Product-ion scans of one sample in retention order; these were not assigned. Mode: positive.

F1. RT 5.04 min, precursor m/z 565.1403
strong (>30%): 409.093 427.102 499.123 511.122 529.137 547.140
medium (5-30%): 379.083 428.102 457.120 481.119

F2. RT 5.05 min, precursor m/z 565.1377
strong (>30%): 409.090 427.102 499.130 511.121 529.131 547.147
medium (5-30%): 428.115 445.105 457.117 481.103

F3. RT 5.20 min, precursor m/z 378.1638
strong (>30%): 163.075 181.087
medium (5-30%): 81.067 135.079 137.094 145.058 153.094 182.087 199.100 200.104

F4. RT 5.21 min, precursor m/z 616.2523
strong (>30%): 209.080
medium (5-30%): 149.061 177.054 193.088 210.084 371.140
weak (<5%): 181.090 191.068 210.115 398.108

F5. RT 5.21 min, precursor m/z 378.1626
strong (>30%): 163.075 181.087 199.098
medium (5-30%): 93.068 111.078 135.081 137.096 153.092 164.077 182.084

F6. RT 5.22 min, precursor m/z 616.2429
strong (>30%): 209.082
medium (5-30%): 177.058 193.087 194.094 210.082 237.178 371.134 403.180
weak (<5%): 145.046 519.202

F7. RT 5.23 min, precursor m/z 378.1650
strong (>30%): 163.076 181.085 199.097
medium (5-30%): 85.031 93.069 135.080 137.096 153.088 164.080
weak (<5%): 123.042

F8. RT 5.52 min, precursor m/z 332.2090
strong (>30%): 118.067 120.081 123.114 131.051 146.088 174.087 174.981 192.094 296.191 314.207

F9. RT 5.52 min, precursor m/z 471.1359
strong (>30%): 163.041
medium (5-30%): 71.051 85.028 129.053 131.054 164.042 165.078 325.087
weak (<5%): 181.053

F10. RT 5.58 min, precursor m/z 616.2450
strong (>30%): 209.080
medium (5-30%): 127.038 161.059 177.055 193.090 210.083
weak (<5%): 85.026 371.127 401.180 401.281

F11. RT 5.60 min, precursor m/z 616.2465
strong (>30%): 209.080
medium (5-30%): 177.054 181.088 193.085 210.089 371.139
weak (<5%): 149.060 153.088 167.072 191.069

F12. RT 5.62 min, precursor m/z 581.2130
strong (>30%): 193.085
medium (5-30%): 133.063 161.058 167.069 191.072 194.085 209.079 223.102 387.147 579.190

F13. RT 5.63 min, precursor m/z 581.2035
strong (>30%): 161.060 193.087
medium (5-30%): 167.069 181.044 191.066 194.091 209.080 223.093 403.176 579.195

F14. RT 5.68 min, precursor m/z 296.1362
strong (>30%): 97.029 146.072 163.076 164.084 169.100 197.095 215.106 225.091 243.101 261.109

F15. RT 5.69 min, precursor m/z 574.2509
strong (>30%): 261.110 279.122
medium (5-30%): 262.120 280.128 296.149

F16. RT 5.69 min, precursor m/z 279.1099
strong (>30%): 97.028 105.071 118.077 119.085 145.066 146.073 169.101 197.096
medium (5-30%): 147.079 163.076

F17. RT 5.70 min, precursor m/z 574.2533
strong (>30%): 261.113 279.122
medium (5-30%): 262.114 280.125 296.152

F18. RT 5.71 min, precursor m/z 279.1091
strong (>30%): 97.028 105.070 118.077 119.086 145.064 146.072 163.075 164.082 169.101 197.095

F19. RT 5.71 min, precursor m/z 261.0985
strong (>30%): 97.027 105.070 117.070 118.076 119.086 145.064 146.072
medium (5-30%): 91.055 121.067 149.062

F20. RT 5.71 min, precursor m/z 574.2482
strong (>30%): 261.111 279.123
medium (5-30%): 280.124 296.146
weak (<5%): 262.118

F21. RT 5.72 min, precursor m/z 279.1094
strong (>30%): 97.029 105.070 118.077 119.086 145.065 146.072 169.101 197.095
medium (5-30%): 117.070 163.075

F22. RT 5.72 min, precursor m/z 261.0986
strong (>30%): 97.027 105.069 118.078 119.084 146.072 169.099
medium (5-30%): 91.055 117.071 145.066 197.096

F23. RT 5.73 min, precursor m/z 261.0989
strong (>30%): 91.054 97.030 105.068 117.070 118.077 119.086 145.066 146.073 169.102
medium (5-30%): 197.097

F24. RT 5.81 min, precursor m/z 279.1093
strong (>30%): 97.028 105.069 117.069 119.085 145.066 146.073 163.074 164.083 169.101 197.096

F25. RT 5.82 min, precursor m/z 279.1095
strong (>30%): 97.028 105.070 117.070 118.077 119.085 145.064 146.072 164.082 169.102 197.097

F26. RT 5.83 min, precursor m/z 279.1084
strong (>30%): 97.028 105.070 119.084 145.065 146.072 169.100 197.096
medium (5-30%): 117.070 118.078 163.075

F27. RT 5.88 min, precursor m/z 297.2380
strong (>30%): 97.029 146.073 163.074 164.081 169.101 180.173 197.096 215.107 243.100 261.110

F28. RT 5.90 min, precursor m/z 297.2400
strong (>30%): 97.027 146.072 180.175 197.096
medium (5-30%): 163.075 164.084 169.101 215.107 225.090 261.112

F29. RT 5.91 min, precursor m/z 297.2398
strong (>30%): 97.028 146.074 180.175 197.094 215.107
medium (5-30%): 149.058 169.099 181.178 225.092 261.112

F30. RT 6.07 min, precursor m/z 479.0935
strong (>30%): 163.038 317.065
medium (5-30%): 164.043 318.070 325.099 326.080
weak (<5%): 154.065 266.063 318.134

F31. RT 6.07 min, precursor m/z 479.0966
strong (>30%): 163.038 317.064
medium (5-30%): 81.030 164.039 259.058 318.071 325.090 326.085
weak (<5%): 154.064 161.087

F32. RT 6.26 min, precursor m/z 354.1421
strong (>30%): 146.071 164.085 277.107
medium (5-30%): 119.085 157.100 163.074 165.088 169.100 213.092 278.111

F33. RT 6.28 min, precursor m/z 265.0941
strong (>30%): 145.065 173.060 190.061 205.082 217.085
medium (5-30%): 117.069 146.069 156.055 174.062 203.066

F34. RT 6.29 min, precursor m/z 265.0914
strong (>30%): 117.067 145.065 173.059 190.064 217.086
medium (5-30%): 147.082 174.055 203.067 205.092 218.084

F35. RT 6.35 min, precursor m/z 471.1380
strong (>30%): 163.038
medium (5-30%): 71.049 85.028 129.056 164.046 325.084
weak (<5%): 106.078 147.127 207.138 283.082

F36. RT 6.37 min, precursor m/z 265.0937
strong (>30%): 145.065 173.060 190.066 217.085
medium (5-30%): 117.073 146.063 156.056 174.062 203.075 205.086

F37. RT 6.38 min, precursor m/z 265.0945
strong (>30%): 117.070 145.067 173.058 190.062 217.084
medium (5-30%): 115.052 155.062 174.060 203.068 205.085

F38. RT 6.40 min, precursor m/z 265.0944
strong (>30%): 117.069 145.064 173.060 190.062 217.086
medium (5-30%): 115.053 156.057 191.066 203.071 205.086

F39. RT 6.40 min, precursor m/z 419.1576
strong (>30%): 167.070 173.062 205.086 217.083 330.108
medium (5-30%): 203.070 206.091 218.087 235.096 247.098

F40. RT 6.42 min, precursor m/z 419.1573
strong (>30%): 167.070 173.057 205.085 217.085 330.109
medium (5-30%): 190.066 203.070 206.091 235.095 331.116

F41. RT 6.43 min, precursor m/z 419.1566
strong (>30%): 167.071 173.061 205.085 217.086 330.110
medium (5-30%): 203.071 206.093 235.096 247.098 331.116

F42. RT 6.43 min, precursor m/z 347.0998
strong (>30%): 131.049
medium (5-30%): 103.054 107.049 132.053 135.043 163.039
weak (<5%): 79.051 125.054 153.060 181.044

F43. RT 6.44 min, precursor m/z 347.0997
strong (>30%): 131.050
medium (5-30%): 79.053 103.056 107.051 132.052 135.044 163.038
weak (<5%): 111.045 125.057 153.052

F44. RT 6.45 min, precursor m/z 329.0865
strong (>30%): 131.049
medium (5-30%): 103.056 132.051 135.041 181.047 315.086
weak (<5%): 107.053 269.109 291.927 297.066

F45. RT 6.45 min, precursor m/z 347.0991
strong (>30%): 131.048
medium (5-30%): 103.055 107.049 132.056 135.044 163.038
weak (<5%): 79.055 104.056 164.045

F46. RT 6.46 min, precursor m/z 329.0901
strong (>30%): 131.049
medium (5-30%): 103.053 132.053 135.044 181.048 315.086
weak (<5%): 79.055 107.052 163.039 187.077

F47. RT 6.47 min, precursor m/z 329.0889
strong (>30%): 131.049
medium (5-30%): 79.052 103.056 132.052 135.044 163.037 181.047 315.083
weak (<5%): 107.049 137.034

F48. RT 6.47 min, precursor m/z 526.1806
strong (>30%): 131.049 163.041
medium (5-30%): 132.052 135.045 181.051 182.056 311.095 347.117
weak (<5%): 79.059 107.050

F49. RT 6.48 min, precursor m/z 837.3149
strong (>30%): 265.106 401.162
medium (5-30%): 205.088 235.098 247.095 266.107 330.109 383.142 402.152 419.168

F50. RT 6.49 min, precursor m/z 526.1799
strong (>30%): 131.048
medium (5-30%): 103.055 107.049 132.051 135.044 136.044 153.052 163.038 181.051 311.106

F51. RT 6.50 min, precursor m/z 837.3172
strong (>30%): 235.097 265.106 401.157
medium (5-30%): 167.068 205.085 266.112 330.108 369.137 383.151 402.166

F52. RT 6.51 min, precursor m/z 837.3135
strong (>30%): 205.086 265.108 401.162
medium (5-30%): 167.072 235.100 266.111 330.107 383.145 402.154 419.170

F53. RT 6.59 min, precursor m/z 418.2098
strong (>30%): 167.068 173.059 205.087 217.088 356.226 374.239
medium (5-30%): 118.065 235.101 296.203 330.115

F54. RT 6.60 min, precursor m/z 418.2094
strong (>30%): 118.064 167.070 173.059 205.086 217.090 296.200 374.228
medium (5-30%): 174.094 314.203 356.221

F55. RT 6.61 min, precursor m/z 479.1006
strong (>30%): 317.065
medium (5-30%): 85.026 97.026 145.050 163.039 163.074 318.072
weak (<5%): 69.032 127.039 477.255

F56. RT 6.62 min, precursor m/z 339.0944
strong (>30%): 145.029 177.055
medium (5-30%): 178.057
weak (<5%): 97.037 137.060 146.037 163.201 321.247

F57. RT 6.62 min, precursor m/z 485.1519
strong (>30%): 85.027 129.055 177.056
medium (5-30%): 71.048 73.027 97.029 147.069 178.060 209.091 339.121

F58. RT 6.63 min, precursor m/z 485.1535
strong (>30%): 85.027 177.056
medium (5-30%): 71.047 129.052 147.067 178.060 179.069 339.108
weak (<5%): 195.069 339.183

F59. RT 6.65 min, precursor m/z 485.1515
strong (>30%): 177.055
medium (5-30%): 71.049 85.029 129.053 178.059 339.104
weak (<5%): 130.053 147.067 233.083 340.111

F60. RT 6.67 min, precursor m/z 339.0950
strong (>30%): 177.055
medium (5-30%): 97.027 117.035 145.027 178.056
weak (<5%): 69.033

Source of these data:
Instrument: micrOTOF-Q II
Run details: run type: pooled QC
Dataset: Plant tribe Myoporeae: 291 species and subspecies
